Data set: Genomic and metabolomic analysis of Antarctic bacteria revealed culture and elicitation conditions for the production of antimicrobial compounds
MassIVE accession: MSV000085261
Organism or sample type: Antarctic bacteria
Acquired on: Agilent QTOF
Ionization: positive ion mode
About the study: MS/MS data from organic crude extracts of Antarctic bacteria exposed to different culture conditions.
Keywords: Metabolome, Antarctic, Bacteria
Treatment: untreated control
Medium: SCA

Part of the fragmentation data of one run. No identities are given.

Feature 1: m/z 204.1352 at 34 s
# Very strong [>70%]
204.1362
# Weak [<10%]
85.0645, 99.0422, 102.0927, 125.8655, 162.1297, 188.9176

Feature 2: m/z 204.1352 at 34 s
# Very strong [>70%]
162.1271
# Strong [30-70%]
102.0931, 159.1023
# Medium [10-30%]
59.9271, 71.0515, 129.0651, 144.9178, 146.0972, 160.1078, 192.0636
# Weak [<10%]
55.0567, 143.9621, 150.0872, 162.8922, 174.9706, 176.0654, 177.0762, 177.9239

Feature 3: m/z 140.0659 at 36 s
# Very strong [>70%]
96.0788, 140.0691
# Medium [10-30%]
97.0820
# Weak [<10%]
55.9332, 72.9381, 73.0260, 74.0975, 81.0541, 83.9397, 85.9317, 96.9365, 97.9712, 112.0856, 113.9599, 126.0274

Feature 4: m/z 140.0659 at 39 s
# Very strong [>70%]
140.0690
# Strong [30-70%]
96.0781
# Weak [<10%]
52.9998, 55.0279, 55.9332, 70.0632, 72.9345, 73.0643, 83.9280, 86.9699, 96.9299, 97.0825, 97.9704, 111.8665, 111.9886, 112.8795, 113.0413, 122.9450

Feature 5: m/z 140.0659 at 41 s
# Very strong [>70%]
140.0685
# Strong [30-70%]
96.0788
# Weak [<10%]
52.9970, 57.9336, 80.9966, 81.0580, 82.9956, 83.9280, 84.9564, 86.9505, 96.0297, 97.9434, 97.9711, 113.9735, 123.0424

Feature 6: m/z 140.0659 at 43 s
# Very strong [>70%]
140.0689
# Strong [30-70%]
96.0783
# Weak [<10%]
52.9980, 81.0532, 82.0557, 85.0619, 97.0817, 98.0842, 113.9698

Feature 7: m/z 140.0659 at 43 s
# Very strong [>70%]
96.0795, 140.0687
# Medium [10-30%]
56.9429, 60.9871, 66.0422, 81.0535, 97.0825, 111.8945, 114.0444, 122.9508
# Weak [<10%]
52.9980, 67.0532, 96.9428, 97.9363

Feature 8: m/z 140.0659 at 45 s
# Very strong [>70%]
96.0792
# Strong [30-70%]
52.9990, 56.9415
# Medium [10-30%]
56.9643, 81.0538, 86.9550, 128.0644
# Weak [<10%]
54.0021, 58.0288, 58.0645, 83.9360, 97.0796, 98.0178

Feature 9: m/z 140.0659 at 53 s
# Very strong [>70%]
96.0785
# Medium [10-30%]
53.0004, 56.9632, 69.0711, 81.9965, 82.0591, 97.0798, 100.0322
# Weak [<10%]
53.0383, 55.0436, 62.9265, 67.9777, 80.9920, 81.0541, 85.0663, 97.9284, 115.0548, 125.0072

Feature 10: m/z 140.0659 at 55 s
# Very strong [>70%]
96.0772
# Strong [30-70%]
52.9985, 55.0521
# Medium [10-30%]
84.9628, 96.9212, 114.0883, 114.9715, 140.0672

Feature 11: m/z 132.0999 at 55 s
# Very strong [>70%]
132.1020
# Medium [10-30%]
104.0485
# Weak [<10%]
58.0684, 59.0710, 60.0788, 60.9564, 73.0286, 77.0368, 78.0413, 79.0659, 79.9411, 91.0175, 105.0712, 107.0474, 108.0798

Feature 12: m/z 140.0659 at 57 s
# Very strong [>70%]
140.0674
# Strong [30-70%]
96.0776
# Weak [<10%]
52.9975, 55.0052, 74.0933, 80.9938, 81.0560, 84.0189, 95.0484, 96.9262, 97.0797, 97.9683, 98.0816, 99.0805, 111.8898

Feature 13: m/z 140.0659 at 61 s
# Very strong [>70%]
96.0784
# Strong [30-70%]
60.9861, 81.0552
# Medium [10-30%]
52.9981, 67.0539, 69.0735, 70.0658, 72.9338, 74.0934, 112.0843, 115.0526
# Weak [<10%]
95.9533, 117.0612

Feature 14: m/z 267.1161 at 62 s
# Very strong [>70%]
267.1188
# Strong [30-70%]
209.0776
# Weak [<10%]
112.0733, 123.0393, 148.9747, 154.0570, 161.0910, 179.1050, 181.0797, 210.0871, 211.0905, 221.1104, 231.0933, 237.1002, 239.1068, 249.1188, 250.1116

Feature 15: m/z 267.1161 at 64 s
# Very strong [>70%]
267.1198
# Medium [10-30%]
179.1046, 209.0763, 212.0130
# Weak [<10%]
120.9954, 124.0812, 163.1163, 189.0934, 193.0795, 195.0929, 209.1226, 209.9312, 210.0871, 221.8902, 224.0031, 233.1133, 237.1052, 239.9926

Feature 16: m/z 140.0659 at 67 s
# Very strong [>70%]
87.0213, 115.0521
# Strong [30-70%]
63.0220, 113.0336, 114.0411
# Medium [10-30%]
56.9637, 58.0668, 65.0204, 71.9860, 76.0290, 77.0380, 84.0416, 88.0314, 89.0349, 115.0388, 116.0431
# Weak [<10%]
90.0459, 92.0453

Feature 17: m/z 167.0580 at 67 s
# Very strong [>70%]
115.0525
# Strong [30-70%]
140.0488
# Medium [10-30%]
113.0369, 114.0366, 116.0500, 141.0562, 142.0644
# Weak [<10%]
51.0211, 56.0465, 63.0226, 65.0379, 87.0206, 89.0409, 90.0452, 102.0455, 117.0590, 124.0193, 138.0360

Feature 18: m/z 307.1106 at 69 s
# Very strong [>70%]
307.1093
# Strong [30-70%]
253.1357
# Medium [10-30%]
69.0291, 95.0454, 97.0571, 123.0331, 153.0118, 169.0654, 179.0642, 191.1028, 221.1048, 233.9914, 249.0864, 251.0784, 251.1236, 262.0688, 267.0699
# Weak [<10%]
237.1113

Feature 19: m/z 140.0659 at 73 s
# Very strong [>70%]
58.0619, 96.0751
# Strong [30-70%]
52.9986, 53.0362, 55.9310, 57.0672, 69.0417, 71.0467, 81.0675, 113.0729, 114.0111, 116.0522
# Medium [10-30%]
67.0527, 97.0713, 99.0758, 113.0323, 115.0557
# Weak [<10%]
56.9648

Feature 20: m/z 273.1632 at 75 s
# Very strong [>70%]
273.1641
# Weak [<10%]
89.0577, 115.0898, 129.0238, 149.0920, 168.1086, 173.0900, 191.1077, 201.0334, 201.9325, 203.0003, 232.1729, 241.1306, 256.0620

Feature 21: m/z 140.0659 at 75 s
# Very strong [>70%]
140.0672
# Strong [30-70%]
96.0776
# Weak [<10%]
52.9992, 57.0689, 70.0599, 81.0523, 82.0642, 84.9562, 86.9497, 91.0542, 97.0811, 99.0782, 112.0872, 115.0496, 115.0738, 123.0808, 124.0413, 126.0792

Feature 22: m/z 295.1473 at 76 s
# Very strong [>70%]
237.0613
# Strong [30-70%]
101.0172
# Medium [10-30%]
127.0280, 141.0438, 144.0408, 157.0553, 161.0890, 163.0625, 166.0471, 173.0807, 181.0454, 182.9828, 195.0658, 221.0773, 277.0971, 278.0875, 278.1708, 280.0655

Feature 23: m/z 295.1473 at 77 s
# Very strong [>70%]
84.9172, 155.0335, 176.0561, 180.9491
# Strong [30-70%]
101.9422, 110.0145, 118.9786, 121.0137, 122.0134, 161.0328, 167.9791, 169.0277, 182.0250, 190.9677, 225.0744, 237.1057, 249.0451, 278.0986

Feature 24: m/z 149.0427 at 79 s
# Very strong [>70%]
132.9619
# Strong [30-70%]
67.0122, 73.0026, 81.0249
# Medium [10-30%]
57.0304, 69.0252, 74.9800, 76.9956, 79.0080, 95.0377, 105.0215, 114.9523, 123.0265, 123.0670, 133.9633, 134.9609
# Weak [<10%]
93.0238, 134.0040

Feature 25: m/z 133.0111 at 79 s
# Very strong [>70%]
91.0058, 105.0212
# Strong [30-70%]
61.9720, 79.8960, 107.0000, 109.0501, 116.9529, 116.9708, 119.0322
# Medium [10-30%]
54.9754, 67.0115, 79.0069, 89.0186, 91.9728, 93.0204, 108.0299, 115.9551, 131.0391

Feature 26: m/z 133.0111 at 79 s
# Very strong [>70%]
114.9535
# Strong [30-70%]
55.0123, 60.9688, 76.9939, 79.0080, 91.0072, 105.0212
# Medium [10-30%]
59.0259, 70.9852, 92.0093, 102.9159, 107.0357, 115.9526
# Weak [<10%]
54.0028, 58.9875, 82.0166, 104.9353, 129.0144

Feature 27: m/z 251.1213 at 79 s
# Very strong [>70%]
110.9956, 165.0358, 193.0255
# Strong [30-70%]
70.0217, 83.0031, 101.0090, 109.0527, 114.0009, 156.0517, 167.0513, 194.0351, 251.1200
# Medium [10-30%]
59.0058, 116.0157, 167.0363, 194.0753, 195.0791, 205.0657

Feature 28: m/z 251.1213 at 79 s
# Very strong [>70%]
169.0188
# Strong [30-70%]
56.9921, 72.0019, 85.0194, 86.0477, 109.0147, 110.0058, 121.0512, 125.0089, 137.0397, 141.0249, 170.0437, 193.0265, 195.0014, 204.0901
# Medium [10-30%]
111.0010, 141.0012, 151.0149

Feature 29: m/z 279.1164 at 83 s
# Very strong [>70%]
221.0561, 223.0795
# Strong [30-70%]
123.9929, 165.0715, 181.0295, 191.0082, 191.0491
# Medium [10-30%]
179.0482, 181.0670, 192.0475, 193.0298, 215.0854, 217.0670, 224.0830, 251.1135, 261.1592
# Weak [<10%]
222.0737

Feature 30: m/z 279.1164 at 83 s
# Very strong [>70%]
223.0766
# Strong [30-70%]
165.0359, 191.0514, 221.0633
# Medium [10-30%]
107.0357, 110.9537, 133.0109, 217.0624, 219.0737, 222.0630, 262.1234
# Weak [<10%]
88.0270, 100.0355, 122.0085, 156.0273, 165.0028, 181.0440, 190.0303

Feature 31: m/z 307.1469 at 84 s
# Very strong [>70%]
149.0073
# Strong [30-70%]
59.0082, 201.0389, 204.9933, 247.0395, 248.0419
# Medium [10-30%]
55.0119, 76.9916, 91.9752, 138.0409, 161.0436, 162.0171, 170.9901, 193.0312, 206.0046, 220.0184, 221.0268, 232.0190

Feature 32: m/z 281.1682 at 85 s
# Very strong [>70%]
223.0779
# Strong [30-70%]
123.0286
# Medium [10-30%]
97.0149, 165.0444, 188.8680, 219.0768, 235.1183, 264.0732, 266.9415
# Weak [<10%]
140.0166, 146.9880, 155.0157, 198.0002, 218.0570, 224.0022, 224.0750, 264.8767

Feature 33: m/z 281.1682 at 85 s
# Very strong [>70%]
223.0791
# Strong [30-70%]
165.0340, 222.0122
# Medium [10-30%]
57.0308, 69.0257, 94.0136, 114.9829, 119.0071, 121.0473, 122.0181, 123.0279, 143.9351, 149.0415, 151.0202, 166.0634, 189.9980, 198.0367, 224.0829

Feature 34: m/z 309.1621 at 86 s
# Very strong [>70%]
83.9997
# Strong [30-70%]
58.0240, 133.0471, 196.0777
# Medium [10-30%]
68.9881, 70.0257, 86.0168, 93.0242, 105.0197, 119.0341, 121.0365, 122.9938, 126.0386, 137.0409, 145.0451, 156.9655, 169.0223, 195.0306

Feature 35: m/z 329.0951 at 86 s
# Very strong [>70%]
329.0949
# Strong [30-70%]
123.0276, 240.1462, 268.1068, 271.0074, 298.9865
# Medium [10-30%]
56.0087, 196.0116, 213.0228, 213.9859, 216.0434, 262.9776, 282.9836, 289.0530, 295.0940, 313.1054, 314.1588, 316.6581

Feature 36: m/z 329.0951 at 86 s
# Very strong [>70%]
107.0343, 167.0502, 329.0951
# Strong [30-70%]
71.0063, 123.0315, 136.9647, 137.0477, 149.0415, 187.0859, 197.0686, 211.1031, 212.9913, 215.0291, 242.0616, 242.9612, 245.0515, 257.0891, 289.1348

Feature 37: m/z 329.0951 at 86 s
# Very strong [>70%]
81.0243, 93.0248, 95.0378, 110.9943
# Strong [30-70%]
82.0105, 83.0393, 85.0187, 107.0332, 127.0472, 138.0008, 175.0180, 182.0175, 183.0089, 249.1187, 254.1590, 285.0813
# Medium [10-30%]
79.0100, 228.9859

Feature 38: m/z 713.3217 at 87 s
# Very strong [>70%]
649.2922
# Strong [30-70%]
649.3197, 650.2910, 651.3296
# Medium [10-30%]
463.1858
# Weak [<10%]
425.1609

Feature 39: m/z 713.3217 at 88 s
# Very strong [>70%]
649.2947
# Medium [10-30%]
72.0369, 181.0301, 241.0622, 419.1992, 420.1310, 517.8893, 605.2816, 650.2969
# Weak [<10%]
227.0221, 463.1898, 521.2316, 523.8011, 589.2827, 598.1808, 650.7542, 651.3018, 709.2278

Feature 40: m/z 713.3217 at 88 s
# Very strong [>70%]
649.2980
# Strong [30-70%]
650.2964
# Medium [10-30%]
409.1604, 420.1036, 463.1858, 548.2455, 595.0736
# Weak [<10%]
108.9972, 232.0471, 337.1201, 350.0649, 381.1320, 391.1688, 465.2050, 489.1789, 505.8408, 522.2211, 652.3237

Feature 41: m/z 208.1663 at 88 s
# Very strong [>70%]
121.0508
# Strong [30-70%]
55.0115, 126.0380, 137.0493, 151.0195, 151.0535, 163.0912, 165.0416, 173.0051, 191.0537
# Medium [10-30%]
105.0006, 109.0134, 113.0115, 135.0259, 145.0558, 161.0486, 167.0453, 194.0030

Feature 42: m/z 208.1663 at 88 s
# Very strong [>70%]
67.0094, 98.0088, 109.0129, 123.0290, 194.1256
# Strong [30-70%]
70.0202, 84.0332, 91.0043, 94.9999, 107.0341, 121.0493, 123.0618, 125.0080, 138.9565, 153.0033, 180.9412, 181.9994, 192.0778

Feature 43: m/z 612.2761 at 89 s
# Very strong [>70%]
220.0486, 334.1105, 465.1981
# Strong [30-70%]
327.1435, 401.0795, 521.2081
# Medium [10-30%]
317.0861, 469.1949, 549.2452

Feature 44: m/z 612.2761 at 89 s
# Very strong [>70%]
548.2436
# Medium [10-30%]
341.1037, 352.9403, 382.1301, 422.1538, 478.1606, 549.2624, 550.2366, 584.5494, 597.2186
# Weak [<10%]
503.8752, 534.1979, 548.4507, 565.1650, 609.9527

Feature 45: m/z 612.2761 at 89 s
# Very strong [>70%]
548.2484
# Strong [30-70%]
549.2404
# Medium [10-30%]
190.0543, 357.0562, 366.0881, 369.1469, 463.1839, 464.1856, 521.2084, 523.2396
# Weak [<10%]
262.2722, 288.1158, 395.1454, 465.2054, 522.2191, 550.2531, 557.2597, 581.2184

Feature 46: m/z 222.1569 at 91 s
# Very strong [>70%]
165.0389, 165.0742, 187.0548
# Strong [30-70%]
57.0278, 58.0250, 113.0071, 136.0323, 138.0155, 149.0757, 163.0161, 179.0855, 195.0954, 204.0537
# Medium [10-30%]
126.0109, 130.0179, 166.1649, 178.8943, 194.0319

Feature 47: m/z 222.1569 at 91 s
# Very strong [>70%]
58.0242, 83.0402, 152.0664
# Strong [30-70%]
69.0257, 71.9963, 99.0317, 115.0304, 123.0316, 137.0415, 139.0352, 169.0232, 178.9843, 195.0603
# Medium [10-30%]
79.0094, 110.0308, 110.0413, 121.0502, 166.0461

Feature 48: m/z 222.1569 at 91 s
# Very strong [>70%]
58.0227
# Medium [10-30%]
55.0132, 79.0104, 83.0392, 107.0336, 128.0102
# Weak [<10%]
52.9962, 68.0036, 69.0265, 76.9914, 91.0048, 92.0030, 105.0190, 107.0011, 109.0513, 137.0448, 167.0117, 209.0681

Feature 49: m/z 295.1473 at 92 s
# Very strong [>70%]
120.0314
# Strong [30-70%]
122.9913, 137.0111, 152.9936, 181.0302, 193.0275, 195.0457, 237.0620, 268.0951
# Medium [10-30%]
165.0356, 183.0104, 223.0700, 231.0876, 236.1105, 236.9821, 239.1106, 252.0798, 268.0717

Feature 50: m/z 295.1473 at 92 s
# Very strong [>70%]
181.0260, 239.1034
# Strong [30-70%]
113.0105, 120.0329, 122.9869, 123.0126, 123.9939, 165.0314, 183.0084, 221.0561, 235.0760, 237.0558
# Medium [10-30%]
98.0190, 153.0237, 201.9886, 261.0923, 270.0681, 277.0842

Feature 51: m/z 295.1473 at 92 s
# Very strong [>70%]
68.9879, 120.0301
# Strong [30-70%]
81.0226, 91.0078, 110.9909, 117.0159, 123.0129, 125.0449, 133.0473, 136.0365, 224.0108
# Medium [10-30%]
67.0109, 100.9906, 130.0180, 144.0460, 147.0133, 217.0329, 233.0704

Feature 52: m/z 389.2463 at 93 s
# Very strong [>70%]
117.0186, 133.0484, 149.0080
# Strong [30-70%]
91.0102, 135.0041, 163.0237, 214.0415, 216.9560, 219.0435, 235.1057, 275.0814, 335.0983, 343.1151
# Medium [10-30%]
150.0770, 205.0215, 207.0715, 217.0774, 332.1977

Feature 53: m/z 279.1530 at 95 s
# Very strong [>70%]
221.0623, 263.1042
# Strong [30-70%]
93.0192, 131.9353, 155.0142, 221.0961
# Medium [10-30%]
123.0310, 138.0141, 143.0352, 169.0308, 177.1100, 193.0061, 207.0842, 219.0792, 223.0339, 239.0741, 261.0514, 264.0605

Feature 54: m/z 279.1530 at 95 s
# Very strong [>70%]
221.0594
# Medium [10-30%]
57.0274, 163.0560, 223.0423, 223.0702, 235.1201
# Weak [<10%]
97.0176, 107.0348, 110.9920, 113.0160, 135.0281, 151.0309, 161.0795, 179.0510, 180.9736, 198.0701, 225.1158, 255.0984

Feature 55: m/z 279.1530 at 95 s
# Very strong [>70%]
67.0110, 91.0063
# Strong [30-70%]
70.9139, 80.0115, 92.0092, 93.0270, 109.0144, 112.9050, 119.0338, 150.9979, 193.0493, 201.0156, 221.1059
# Medium [10-30%]
57.0280, 94.9747, 95.0019, 166.0702, 172.0291

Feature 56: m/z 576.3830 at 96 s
# Very strong [>70%]
140.0161, 211.0719, 510.7520, 559.2214, 568.7736
# Strong [30-70%]
159.9830, 335.1345, 406.0757, 485.8551, 493.1804, 508.0198, 509.9315, 512.2222, 562.1393
# Medium [10-30%]
204.1159, 289.0413, 410.1323, 572.9597

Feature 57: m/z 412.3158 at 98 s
# Very strong [>70%]
98.0477
# Medium [10-30%]
55.0118, 89.0157, 99.0497, 101.0090, 109.0136, 114.0409, 123.0329, 164.0800, 166.0680, 225.0214, 243.0364, 246.1663, 253.1345, 326.0496, 326.1161, 354.1009, 395.1494

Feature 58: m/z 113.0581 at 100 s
# Very strong [>70%]
56.9925
# Strong [30-70%]
55.0133, 71.0277, 74.9772, 85.9722, 88.9921, 91.0042, 95.0012
# Medium [10-30%]
57.8946, 62.9790, 68.9881, 97.9846
# Weak [<10%]
58.9843, 64.9944, 97.0215

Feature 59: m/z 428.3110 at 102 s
# Very strong [>70%]
158.9123
# Strong [30-70%]
265.1180, 369.1560, 397.1711
# Medium [10-30%]
60.0167, 120.0005, 157.0294, 329.0661, 350.0739, 352.1279, 371.0917, 373.1137, 393.1677, 396.2525, 411.1914, 413.1285
# Weak [<10%]
183.0082, 317.1026

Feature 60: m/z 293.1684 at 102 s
# Very strong [>70%]
235.0753
# Medium [10-30%]
236.0775
# Weak [<10%]
68.9907, 85.0177, 91.0072, 93.0216, 95.0359, 98.9934, 109.0571, 111.9983, 121.0489, 122.9878, 123.0279, 137.0419, 147.0255, 237.0524, 237.0893, 238.0543

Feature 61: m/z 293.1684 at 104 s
# Very strong [>70%]
235.0758
# Strong [30-70%]
122.9893, 151.0574
# Medium [10-30%]
97.0514, 121.0485, 162.9288, 179.0487, 191.0962, 195.0470, 197.0556, 215.0847, 219.0435, 220.0410, 231.0572, 233.0649, 237.0940, 247.0728, 275.1608

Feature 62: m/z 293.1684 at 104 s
# Very strong [>70%]
235.0730
# Strong [30-70%]
55.0131, 93.0204, 94.0272, 122.9905, 125.0156
# Medium [10-30%]
99.0308, 109.0205, 111.0302, 125.0416, 151.0614, 158.9123, 161.0437, 181.0052, 193.0117, 236.0683, 275.1270, 276.1354

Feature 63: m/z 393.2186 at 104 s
# Very strong [>70%]
207.0530, 221.0604, 251.0725, 290.1678, 333.1512
# Strong [30-70%]
130.0437, 139.0173, 147.9835, 179.0450, 181.0673, 235.0708, 267.1006, 277.1169, 281.0757, 294.1160, 314.0982, 321.1489, 378.1463

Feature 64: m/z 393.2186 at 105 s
# Very strong [>70%]
122.9902, 221.0584
# Strong [30-70%]
165.0155, 177.0367, 179.0536, 181.0315, 223.0523, 279.1057, 281.1032, 319.1261, 335.1283, 335.1667
# Medium [10-30%]
163.0543, 180.0506, 214.0267, 223.0922, 277.1217, 336.1302

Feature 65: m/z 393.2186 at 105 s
# Very strong [>70%]
81.0217, 111.0304, 122.9893, 133.0479, 139.0569, 139.0687, 193.0692, 261.0864
# Strong [30-70%]
57.0325, 72.0372, 82.0178, 106.9949, 107.9941, 125.0039, 179.0115, 201.0206, 221.0601, 319.1281

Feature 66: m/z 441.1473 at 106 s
# Very strong [>70%]
197.0190, 441.1512
# Strong [30-70%]
71.0047, 110.9542, 122.9894, 155.0490, 209.0199, 399.0981, 406.2463, 424.2165, 425.1181
# Medium [10-30%]
222.0648, 254.9972, 285.0766, 295.1037, 299.0873, 424.1807, 439.1475

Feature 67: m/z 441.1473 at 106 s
# Very strong [>70%]
153.0330, 177.0317, 288.0904, 305.0454, 316.0493
# Strong [30-70%]
80.9836, 125.0416, 191.0454, 220.0837, 236.0311, 246.0967, 275.1096, 276.0208, 287.0351, 293.1136, 294.0850, 341.0306, 423.1015

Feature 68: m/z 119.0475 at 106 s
# Very strong [>70%]
91.0067
# Strong [30-70%]
64.9957, 76.9947, 79.0090
# Medium [10-30%]
55.0122, 92.0109, 93.9915, 104.0124, 105.0216
# Weak [<10%]
54.9755, 66.0024, 66.9859, 71.0042, 78.0009, 80.9921, 93.0233, 103.0095, 106.8967

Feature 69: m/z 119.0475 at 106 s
# Very strong [>70%]
64.9959, 76.9935
# Strong [30-70%]
50.9836, 91.0069
# Medium [10-30%]
58.0218, 66.9845, 74.0529, 79.0104
# Weak [<10%]
49.9787, 51.9797, 52.9966, 64.8826, 80.0029, 88.9893, 93.9932, 103.0040, 104.0088, 106.9972

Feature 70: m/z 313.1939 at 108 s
# Very strong [>70%]
271.0992
# Strong [30-70%]
85.0511, 97.0157, 109.0510, 118.9193, 131.0364, 133.9664, 151.0153, 204.0931, 223.0815, 231.0104, 259.0672, 270.1766, 293.0782
# Medium [10-30%]
131.9822, 133.0115, 196.0753, 279.0573

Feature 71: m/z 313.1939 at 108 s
# Very strong [>70%]
169.0194
# Strong [30-70%]
57.0304, 58.0327, 67.0130, 73.0209, 95.0362, 99.0355, 119.0355, 121.0540, 137.0094, 161.0397, 165.0595, 239.0271
# Medium [10-30%]
54.9756, 103.0005, 123.0254
# Weak [<10%]
105.0282, 238.9725

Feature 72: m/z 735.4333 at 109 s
# Very strong [>70%]
87.0012, 435.1848, 549.1411, 679.9321
# Strong [30-70%]
74.0141, 324.9895, 357.1074, 373.1600, 378.2006, 387.2088, 395.1833, 443.0396, 449.0138, 449.1510, 523.4478, 554.1862, 619.1224, 649.9783

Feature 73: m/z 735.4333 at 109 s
# Very strong [>70%]
70.0178, 328.0076, 350.1135, 377.1594, 562.3080
# Strong [30-70%]
111.0639, 175.0206, 181.1155, 185.0885, 221.0557, 319.0561, 375.1670, 412.2585, 459.0242, 559.6974, 563.2924, 608.3066, 712.2830

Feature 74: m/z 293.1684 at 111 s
# Very strong [>70%]
195.0456, 237.0553, 237.0838, 293.1705
# Strong [30-70%]
139.0571, 147.0642, 157.0444, 167.0148, 177.0723, 233.1006, 233.1300, 257.1304, 265.1239, 277.1206
# Medium [10-30%]
113.0068, 211.0879, 239.0792, 275.1007
